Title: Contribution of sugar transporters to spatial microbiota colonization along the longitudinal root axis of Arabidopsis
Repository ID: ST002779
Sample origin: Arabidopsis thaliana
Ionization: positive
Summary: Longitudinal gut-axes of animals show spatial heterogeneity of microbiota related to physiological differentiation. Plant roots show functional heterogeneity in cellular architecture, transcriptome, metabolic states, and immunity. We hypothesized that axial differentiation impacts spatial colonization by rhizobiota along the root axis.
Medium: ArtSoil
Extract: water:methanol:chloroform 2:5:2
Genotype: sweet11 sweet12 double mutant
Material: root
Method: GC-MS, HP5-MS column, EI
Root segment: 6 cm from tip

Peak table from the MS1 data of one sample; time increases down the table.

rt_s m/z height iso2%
306 170.0 2.0e3 -
308 178.0 7.9e3 16
309 100.0 1.1e4 -
309 156.1 3.5e3 -
309 64.9 2.8e3 -
309 114.0 2.6e3 -
309 142.1 2.0e3 -
309 158.0 2.0e3 -
309 155.0 1.6e4 -
309 99.1 9.7e3 -
309 157.0 7.7e3 -
309 141.0 7.1e3 -
309 111.0 5.0e3 -
310 98.1 5.8e3 -
310 133.0 1.1e4 -
310 137.0 1.1e4 -
310 138.0 1.1e4 -
310 208.0 8.5e3 9
310 115.0 4.5e3 -
310 121.0 4.4e3 -
310 102.0 3.2e3 -
310 139.0 2.3e3 -
310 192.0 1.5e4 9
310 162.0 1.1e4 7
310 166.0 1.1e4 7
310 94.6 1.1e4 -
310 81.0 7.0e3 -
310 66.8 4.4e3 -
310 96.5 2.7e3 -
311 97.0 3.4e3 -
312 129.1 2.8e3 -
313 89.0 1.0e4 -
313 159.0 7.2e3 -
313 221.0 2.3e3 -
316 173.1 3.5e3 -
317 178.0 3.1e3 -
317 191.0 1.7e4 10
317 85.1 1.2e4 -
317 113.1 4.9e3 -
317 99.0 2.9e3 -
